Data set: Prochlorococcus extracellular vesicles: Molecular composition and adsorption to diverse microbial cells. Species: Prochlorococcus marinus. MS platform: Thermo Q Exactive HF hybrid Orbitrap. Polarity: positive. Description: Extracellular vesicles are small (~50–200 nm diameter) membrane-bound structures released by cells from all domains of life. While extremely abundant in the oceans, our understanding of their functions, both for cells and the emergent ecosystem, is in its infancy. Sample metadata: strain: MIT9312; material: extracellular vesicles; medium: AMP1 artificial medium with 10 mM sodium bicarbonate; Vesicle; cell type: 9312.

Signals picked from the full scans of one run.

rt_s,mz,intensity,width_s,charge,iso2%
647,185.077,4.8e4,58,-,-
647,328.978,4.6e4,22,-,-
647,113.060,4.0e4,34,-,-
648,234.070,1.2e5,9,-,-
648,171.074,6.3e4,7,-,-
649,130.047,3.6e5,9,-,-
649,142.119,9.7e4,63,-,-
649,104.082,5.4e4,115,-,-
649,210.072,3.9e4,36,-,-
650,240.986,9.6e4,24,-,-
650,105.074,9.0e4,57,-,-
650,232.984,7.6e4,24,-,-
650,226.103,6.6e4,46,-,-
650,498.951,6.3e4,24,-,-
650,350.017,5.4e4,27,-,-
650,346.950,5.0e4,17,-,-
650,167.061,4.6e4,26,-,-
650,456.959,4.0e4,23,-,-
650,158.129,3.9e4,19,-,-
652,183.029,5.1e5,141,-,-
652,179.054,4.5e5,153,-,-
652,313.000,4.2e5,142,1,-
652,209.052,1.9e5,145,-,-
652,194.059,1.7e5,152,-,-
652,437.997,1.2e5,26,-,-
652,394.007,7.8e4,25,-,-
652,271.008,7.2e4,24,-,-
652,396.970,7.0e4,27,-,-
652,352.980,6.4e4,26,-,-
652,439.995,6.0e4,25,-,-
652,333.082,5.6e4,44,-,-
652,84.012,4.8e4,151,-,-
652,523.896,4.4e4,19,-,-
652,499.952,3.9e4,12,-,-
652,154.005,3.8e4,33,-,-
653,201.039,3.8e5,145,-,-
653,269.010,2.4e5,27,-,-
653,183.073,1.4e5,144,-,-
653,193.063,1.3e5,152,-,-
653,240.998,9.3e4,21,-,-
